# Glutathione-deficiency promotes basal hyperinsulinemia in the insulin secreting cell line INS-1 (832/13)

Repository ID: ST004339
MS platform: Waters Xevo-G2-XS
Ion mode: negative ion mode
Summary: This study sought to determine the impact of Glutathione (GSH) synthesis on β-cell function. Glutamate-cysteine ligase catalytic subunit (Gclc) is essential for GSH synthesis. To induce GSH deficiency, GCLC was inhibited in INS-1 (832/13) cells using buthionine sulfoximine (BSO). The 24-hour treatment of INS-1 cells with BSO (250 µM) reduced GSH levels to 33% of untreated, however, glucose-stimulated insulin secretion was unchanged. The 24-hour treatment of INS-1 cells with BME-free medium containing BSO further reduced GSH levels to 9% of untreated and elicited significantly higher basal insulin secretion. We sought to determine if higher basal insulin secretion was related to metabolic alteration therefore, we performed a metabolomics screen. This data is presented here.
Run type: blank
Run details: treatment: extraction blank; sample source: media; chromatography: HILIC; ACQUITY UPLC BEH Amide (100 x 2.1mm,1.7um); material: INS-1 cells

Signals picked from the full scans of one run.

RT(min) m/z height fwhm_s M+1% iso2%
6.36 398.121 6.4e3 1 - -
6.36 319.152 3.9e3 3 - -
6.36 272.123 3.8e3 3 - -
6.37 196.071 1.8e4 4 - -
6.37 287.094 1.3e4 3 - -
6.37 248.973 1.3e4 7 - -
6.37 392.089 8.7e3 2 - -
6.37 484.164 3.8e3 3 - -
6.37 596.196 2.8e4 2 21 -
6.37 567.195 6.1e3 13 31 -
6.37 566.181 5.2e3 2 - -
6.37 610.207 4.1e3 2 - -
6.38 133.050 1.5e4 2 - -
6.38 466.172 1.4e4 2 22 -
6.38 397.133 1.4e4 4 - -
6.38 150.058 1.4e4 2 - -
6.38 106.068 6.6e3 3 - -
6.38 481.167 5.8e3 2 - -
6.38 129.018 3.7e3 2 - -
6.39 193.072 1.0e4 2 - -
6.39 312.112 5.8e3 2 - -
6.39 313.114 3.1e4 2 - -
6.40 967.327 4.5e4 3 36 11
6.40 517.176 3.0e4 4 - -
6.40 615.237 1.6e4 2 25 -
6.40 375.102 1.1e4 4 18 -
6.40 633.308 1.0e4 3 34 13
6.40 169.060 1.0e4 3 - -
6.40 407.039 6.6e3 3 24 -
6.40 637.473 5.4e3 2 - -
6.40 229.082 4.3e3 3 - -
6.40 619.291 3.9e3 2 - -
6.40 170.046 4.6e4 3 8 -
6.40 469.168 3.5e4 2 19 -
6.40 127.050 3.4e4 2 - -
6.40 362.020 2.8e4 2 10 9
6.40 289.103 2.8e4 3 - -
6.40 259.093 2.4e4 3 11 -
6.40 128.034 1.8e4 3 - -
6.40 130.049 1.2e4 3 - -
6.40 200.056 1.2e4 2 - -
6.40 457.154 9.9e3 3 21 -
6.40 125.070 9.8e3 3 - -
6.40 167.082 8.8e3 3 - -
6.40 847.281 7.5e3 3 33 -
6.40 247.093 7.4e3 2 - -
6.40 112.039 6.7e3 3 - -
6.40 385.135 6.3e3 2 17 -
6.40 493.113 6.0e3 2 - -
6.40 309.302 5.8e3 1 - -
6.40 113.071 5.7e3 3 - -
6.40 1177.387 5.0e3 2 55 19
6.40 329.096 4.9e3 5 21 -
6.40 101.023 4.5e3 3 - -
6.40 126.055 4.5e3 3 - -
6.40 349.128 4.4e3 2 - -
6.40 318.030 3.8e3 2 - -
6.41 633.303 9.7e3 3 36 14
6.41 427.143 9.4e3 3 35 -
6.41 534.248 3.7e3 3 - -
6.41 241.083 3.7e3 2 - -
6.41 579.231 2.1e4 3 23 -
6.41 535.244 2.0e4 2 19 5
6.41 622.224 1.5e4 3 - -
6.41 432.993 5.4e3 3 - -
6.41 518.176 5.4e3 4 - -
6.41 431.994 4.7e3 3 - -
6.42 174.040 2.8e4 2 - -
6.42 450.178 2.8e4 2 - -
6.42 477.154 1.8e4 2 22 -
6.42 315.101 1.6e4 2 - -
6.42 434.992 7.2e3 3 17 45
6.42 428.996 4.3e3 3 - -
6.42 433.164 4.1e3 1 - -
6.42 314.108 3.9e3 2 - -
6.42 346.027 3.9e3 2 - -
6.42 433.993 3.7e3 3 - -
6.42 494.168 3.9e4 2 - -
6.42 248.973 1.2e4 2 - -
6.42 454.138 4.9e3 2 - -
6.42 314.952 4.2e3 4 - -
6.42 391.151 3.9e3 1 - -
6.43 468.152 3.8e3 2 - -
6.43 368.465 1.5e4 2 - -
6.43 349.095 9.1e3 2 18 -
6.43 366.456 3.8e3 1 - -
6.44 577.168 2.1e4 3 21 -
6.44 696.212 1.8e4 2 - -
6.44 247.064 2.0e4 3 10 -
6.44 757.202 1.9e4 2 24 7
6.44 215.033 7.5e3 3 - -
6.44 756.204 7.4e3 2 - -
6.44 626.176 6.6e3 3 - -
6.44 656.182 4.8e3 2 32 -
6.44 267.110 4.4e3 2 - -
6.45 280.101 1.7e4 3 - -
6.45 449.107 9.8e3 3 19 -
6.45 627.186 8.7e3 2 24 14
6.45 544.157 1.4e4 3 - -
6.45 452.081 1.1e4 3 18 -
6.45 535.154 7.9e3 2 34 -
6.45 293.097 5.5e3 3 16 -
6.45 607.174 3.8e3 3 35 -
6.46 272.049 4.8e3 3 - -
6.46 392.088 8.2e3 3 - -
6.47 484.165 4.9e3 5 26 -
6.48 221.031 4.0e3 3 - -
6.48 136.043 6.2e3 4 - -
6.48 274.143 4.8e3 2 - -
6.50 280.105 1.5e4 2 - -
6.51 155.946 4.2e3 6 - -
6.52 221.028 4.8e3 3 - -
6.52 248.973 1.3e4 8 - -
6.52 377.085 4.8e3 6 - -
6.53 404.102 4.7e3 5 - -
6.53 414.141 3.7e3 28 - -
6.54 387.137 6.7e3 3 - -
6.54 386.133 3.7e3 4 - -
6.55 335.079 2.3e4 10 13 -
6.55 133.013 5.6e3 7 - -
6.55 331.113 3.9e3 9 - -
6.55 154.060 4.3e4 29 8 -
6.55 322.068 1.2e4 28 - -
6.55 256.958 6.4e3 6 - -
6.55 334.082 5.6e3 10 - -
6.56 119.015 5.8e3 34 - -
6.56 356.089 4.6e3 3 - -
6.60 376.101 3.8e3 12 - -
6.61 371.104 4.2e3 31 - -
6.61 130.086 4.0e3 32 - -
6.62 356.992 2.1e4 2 - -
6.62 280.101 1.6e4 4 - -
6.62 374.977 7.2e3 2 - -
6.62 225.098 6.2e3 4 - -
6.62 376.974 4.1e3 3 - -
6.62 217.082 9.9e3 10 - -
6.62 266.087 6.6e3 3 - -
6.64 425.122 6.2e3 31 26 -
6.65 197.994 4.4e3 16 - -
6.66 266.084 5.4e3 3 - -
6.66 316.114 1.5e4 5 19 -
6.66 221.028 4.7e3 3 - -
6.67 256.962 7.8e3 7 - -
6.67 118.041 4.5e3 26 - -
6.68 266.087 5.3e3 3 - -
6.69 239.040 8.4e3 3 - -
6.69 214.913 4.8e3 29 - -
6.70 248.973 1.3e4 2 - -
6.71 221.031 5.0e3 15 - -
6.76 239.040 8.0e3 9 - -
6.77 280.101 9.6e3 2 - -
6.77 256.958 8.1e3 6 23 -
6.77 221.028 5.2e3 2 - -
6.77 349.160 3.9e3 5 - -
6.78 208.934 3.8e3 31 - -
6.78 248.973 1.3e4 5 - -
6.80 225.166 7.7e3 4 - -
6.81 238.869 1.3e4 5 - -
6.81 237.870 1.1e4 6 - -
6.81 162.892 8.0e3 7 - -
6.81 239.870 7.9e3 6 - -
6.81 225.163 7.3e3 3 - -
6.81 310.143 6.0e3 4 - -
6.81 159.893 5.5e3 6 - -
6.81 158.893 4.2e3 9 - -
6.81 240.870 1.8e4 6 - -
6.81 242.873 8.0e3 6 - -
6.81 236.870 6.4e3 6 - -
6.81 156.894 5.8e3 4 - -
6.82 94.979 2.1e4 35 - -
6.82 76.969 8.1e3 34 - -
6.82 160.892 6.0e3 6 - -
6.82 256.178 4.3e3 2 - -
6.83 366.121 3.0e4 6 14 3
6.83 233.923 5.6e3 29 - -
6.84 256.962 8.3e3 2 - -
6.84 365.123 6.2e3 6 - -
6.85 348.177 1.5e4 3 - -
6.85 280.101 9.6e3 2 23 -
6.87 359.124 5.9e3 4 - -
6.87 221.031 5.8e3 8 - -
6.87 370.867 3.8e3 14 - -
6.89 174.954 7.6e3 31 - -
6.89 178.982 5.2e3 31 - -
6.89 155.945 5.1e3 21 - -
6.90 232.925 3.9e4 29 - -
6.90 292.890 1.3e4 27 - -
6.90 196.992 3.9e4 31 - -
6.91 274.879 4.9e3 24 - -
6.92 173.956 9.7e3 31 - -
6.92 398.121 1.0e4 32 22 -
6.92 311.168 5.4e3 37 - -
6.92 197.994 5.1e3 15 - -
6.92 266.084 3.9e3 4 - -
6.93 280.105 1.2e4 6 - -
6.93 469.157 6.3e3 31 - -
6.93 442.152 5.2e3 2 - -
6.93 540.187 3.6e3 5 32 23
6.95 260.998 2.6e4 3 8 8
6.95 544.983 6.5e3 3 - -
6.95 523.001 5.5e3 3 - -
6.95 468.153 3.9e3 2 - -
6.96 151.983 1.2e4 3 7 -
6.97 462.113 2.6e4 2 21 -
6.97 440.514 4.0e4 1 - -
6.97 220.061 2.0e4 2 - -
6.97 294.083 1.3e4 2 - -
6.97 197.566 9.6e3 2 - -
6.97 476.188 9.3e3 1 - -
6.97 432.993 4.1e3 3 - -
6.98 325.183 3.0e4 26 17 -
6.98 441.519 2.1e4 1 - -
6.98 387.045 2.1e4 1 - -
6.98 440.618 1.9e4 2 - -
6.98 248.973 1.2e4 6 - -
6.98 435.123 1.1e4 2 - -
6.98 494.027 9.6e3 2 - -
6.98 492.024 7.3e3 2 - -
6.98 191.017 7.2e3 2 - -
6.98 560.080 5.2e3 2 - -
6.98 422.122 5.0e3 1 - -
6.98 493.024 4.0e3 2 - -
6.99 318.970 6.1e3 5 - -
7.00 195.926 7.4e3 3 - -
7.00 156.925 4.7e4 7 5 -
7.00 196.923 4.1e4 3 - -
7.00 254.895 4.0e4 3 - -
7.00 237.882 1.8e4 3 - -
7.00 97.958 1.6e4 3 - -
7.00 336.858 8.2e3 4 - -
7.00 256.889 5.2e3 2 - -
7.00 242.850 5.2e3 3 - -
7.00 198.972 4.4e3 3 - -
7.00 345.815 4.3e3 3 - -
7.00 322.805 4.2e3 3 - -
7.01 97.612 2.6e4 3 - -
7.01 314.862 2.4e4 3 12 18
7.01 285.009 1.8e4 3 - -
7.01 346.956 1.3e4 2 13 -
7.01 138.969 1.2e4 2 - -
7.01 364.966 5.1e3 3 - -
7.01 195.180 3.8e3 2 - -
7.01 312.881 8.8e3 3 18 -
7.01 544.110 5.2e3 3 21 -
7.01 456.804 5.1e3 4 - -
7.01 218.905 4.6e3 3 - -
7.02 259.838 1.1e4 4 15 12
7.02 179.881 6.3e3 4 13 -
7.03 348.177 1.2e4 4 15 4
7.03 576.754 3.7e3 4 - -
7.05 175.176 3.6e3 3 - -
7.06 248.970 1.3e4 8 - -
7.06 239.017 2.6e4 3 - -
7.06 531.009 5.9e3 4 19 -
7.07 253.912 6.5e3 6 - -
7.07 330.891 5.5e3 5 - -
7.09 316.868 2.1e4 2 - -
7.09 248.973 1.3e4 6 - -
7.09 478.788 5.6e3 2 - -
7.09 156.011 4.7e3 51 - -
7.09 298.858 4.2e4 2 - -
7.09 239.173 3.9e4 2 - -
7.09 158.924 2.5e4 2 - -
7.09 376.835 1.8e4 2 - -
7.09 394.842 9.4e3 2 - -
7.09 220.879 7.5e3 2 - -
7.09 500.770 4.0e3 2 - -
7.10 282.853 4.1e3 3 - -
7.10 240.870 2.3e4 4 7 -
7.10 237.870 1.6e4 4 - -
7.10 312.854 1.5e4 4 9 47
7.10 239.870 1.0e4 4 - -
7.10 310.854 9.6e3 4 - -
7.10 309.855 9.1e3 4 - -
7.10 306.857 7.6e3 4 8 71
7.10 311.857 6.7e3 4 - -
7.10 442.089 5.0e3 4 - -
7.10 415.083 4.6e3 2 - -
7.10 323.031 4.2e3 4 21 -
7.11 344.005 3.8e4 9 - -
7.11 387.047 3.2e4 3 21 -
7.11 311.167 2.0e4 4 16 6
7.11 328.021 7.0e3 4 - -
7.11 332.056 6.9e3 4 - -
7.11 311.853 6.1e3 4 - -
7.11 323.027 5.3e3 4 - -
7.11 337.204 4.8e3 4 20 -
7.11 313.053 4.7e3 8 - -
7.11 331.054 3.7e3 3 - -
7.12 440.130 3.6e4 1 21 -
7.12 237.090 3.4e4 1 - -
7.12 172.956 3.3e4 4 - -
7.12 154.946 1.8e4 5 - -
7.12 196.993 1.2e4 4 - -
7.12 294.081 1.1e4 2 - -
7.12 433.038 1.1e4 1 20 -
7.12 232.925 1.0e4 4 - -
7.12 424.049 8.4e3 1 - -
7.12 339.198 7.4e3 4 21 -
7.12 116.928 5.2e3 4 - -
7.12 291.391 5.1e3 1 - -
7.12 194.013 5.0e3 2 - -
7.12 495.162 5.0e3 2 - -
7.12 458.091 4.9e3 1 - -
7.12 280.105 4.8e3 2 - -
7.12 136.963 4.0e3 4 - -
7.12 154.061 4.0e3 5 - -
7.12 563.123 3.7e3 2 - -
7.12 418.960 3.7e3 2 - -
7.12 314.056 2.2e4 1 - -
7.12 191.018 1.1e4 5 - -
7.12 329.026 8.8e3 6 - -
7.12 273.073 7.3e3 2 - -
7.12 297.151 5.9e3 4 16 -
7.12 247.093 5.4e3 3 - -
7.12 265.146 5.2e3 5 - -
7.12 435.125 4.6e3 3 - -
7.13 294.879 1.1e4 1 - -
7.13 333.040 1.0e4 1 - -
7.13 235.913 4.3e3 1 - -
7.13 374.845 1.9e4 1 - -
7.13 98.955 1.4e4 2 - -
7.13 514.777 4.1e3 2 - -
7.14 240.895 3.4e4 2 - -
7.14 478.787 1.2e4 2 - -
7.14 315.878 3.8e3 2 - -
7.14 338.916 2.1e4 9 - -
7.14 534.779 5.8e3 7 - -
7.15 394.846 2.4e4 7 - -
7.15 360.817 7.4e3 5 - -
7.15 477.777 5.9e3 5 - -
7.15 198.917 4.3e4 7 - -
7.15 456.801 2.2e4 4 - -
7.15 386.834 1.6e4 5 19 -
7.15 337.845 7.0e3 5 - -
7.15 505.987 6.5e3 8 16 -
7.15 458.804 5.2e3 3 - -
7.15 507.772 5.1e3 4 - -
7.15 437.800 4.9e3 6 - -
7.15 276.889 4.0e3 2 - -
7.15 614.748 3.8e3 5 - -
7.16 496.786 2.0e4 4 - -
7.16 335.878 1.6e4 4 - -
7.16 267.880 1.2e4 5 - -
7.16 377.831 9.9e3 4 - -
7.16 572.788 9.8e3 4 17 -
7.16 517.759 9.1e3 4 52 -
7.16 428.836 7.6e3 4 - -
7.16 487.778 5.8e3 4 48 -
7.16 468.818 5.3e3 4 - -
7.16 694.712 4.9e3 4 24 -
7.16 526.765 4.9e3 4 - -
7.16 432.854 4.7e3 5 - -
7.16 237.182 4.6e3 4 - -
7.16 497.780 4.6e3 4 - -
7.16 412.868 4.0e3 5 - -
7.16 348.837 3.9e3 4 - -
7.16 457.798 3.7e3 5 - -
7.16 448.293 3.7e3 4 26 -
7.16 336.876 3.7e4 4 - -
7.16 218.890 2.4e4 4 6 -
7.16 317.869 2.1e4 4 - -
7.16 237.901 2.0e4 6 - -
7.16 318.871 1.7e4 4 - -
7.16 516.858 1.5e4 3 - -
7.16 447.795 1.5e4 4 33 -
7.16 444.951 1.5e4 3 15 -
7.16 300.858 1.3e4 4 - -
7.16 416.310 1.1e4 2 - -
7.16 416.061 9.8e3 3 - -
7.16 256.906 9.5e3 3 - -
7.16 576.757 8.1e3 4 - -
7.16 378.830 7.0e3 4 - -
7.16 180.971 6.8e3 5 - -
7.16 538.782 6.5e3 3 39 -
7.16 80.962 6.4e3 6 - -
7.16 388.819 6.4e3 3 - -
7.16 79.547 6.2e3 3 - -
7.16 584.883 5.9e3 3 19 -
7.16 558.815 5.8e3 4 - -
7.16 557.745 5.2e3 4 34 -
7.16 317.191 4.1e3 3 - -
7.16 520.831 3.8e3 3 - -
7.17 438.792 2.9e4 4 10 10
7.17 314.899 2.0e4 2 - -
7.17 536.766 1.6e4 3 - -
7.17 498.847 1.6e4 3 14 10
7.17 299.858 1.3e4 4 - -
7.17 156.935 1.3e4 7 - -
7.17 656.727 1.3e4 3 22 19
7.17 427.316 9.7e3 4 - -
7.17 281.848 9.5e3 3 - -
7.17 400.871 9.2e3 3 17 12
7.17 282.846 8.2e3 4 - -
7.17 774.680 7.9e3 4 19 31
7.17 596.734 7.7e3 5 - -
7.17 346.975 7.4e3 5 - -
7.17 736.758 7.1e3 3 21 -
7.17 566.750 6.9e3 4 45 -
7.17 558.810 5.8e3 2 35 26
